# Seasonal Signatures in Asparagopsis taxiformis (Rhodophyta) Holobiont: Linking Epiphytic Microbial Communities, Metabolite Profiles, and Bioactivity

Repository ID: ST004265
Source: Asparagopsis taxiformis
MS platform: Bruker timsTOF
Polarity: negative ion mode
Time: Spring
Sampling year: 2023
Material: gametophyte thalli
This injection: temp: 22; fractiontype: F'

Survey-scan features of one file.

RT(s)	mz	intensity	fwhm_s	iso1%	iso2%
849	339.2013	3.1e3	5	-	-
851	178.9030	1.2e3	22	-	-
853	473.2836	3.3e3	4	-	-
857	366.1667	2.3e3	36	-	-
858	199.1707	3.4e3	6	-	-
858	343.2683	1.5e3	21	-	-
859	116.9626	1.7e3	42	-	-
859	236.1065	1.2e3	17	-	-
860	467.2876	4.4e3	37	-	-
860	534.4100	1.9e3	30	-	-
860	307.1965	1.8e3	29	-	-
860	240.0802	1.4e3	6	-	-
861	443.1423	2.2e3	34	-	-
861	535.2132	1.1e3	6	-	-
862	419.1522	1.8e3	20	-	-
862	641.5745	1.7e3	29	-	-
863	453.2721	2.3e3	28	-	-
863	512.2415	2.1e3	35	-	-
864	449.2950	1.6e3	15	-	-
864	617.4832	1.5e3	21	-	-
864	221.0680	1.4e3	43	-	-
864	327.1806	1.4e3	25	-	-
866	225.1868	2.6e3	4	-	-
866	519.3917	2.6e3	25	-	-
866	701.5956	2.0e3	32	-	-
866	700.3255	1.7e3	33	-	-
866	679.5490	1.5e3	6	-	-
867	533.3528	2.8e3	31	48	-
867	467.2316	2.4e3	40	-	-
867	469.2399	1.8e3	40	-	-
867	489.2698	1.5e3	24	-	-
868	306.2003	4.5e3	36	-	-
868	533.4076	4.4e3	32	-	-
868	367.1651	1.5e3	16	-	-
868	704.3009	1.4e3	14	-	-
868	331.2894	1.3e3	8	-	-
869	510.3655	2.8e3	28	-	-
869	172.9584	2.3e3	43	-	-
869	375.2944	2.1e3	26	-	-
869	468.2899	1.7e3	24	-	-
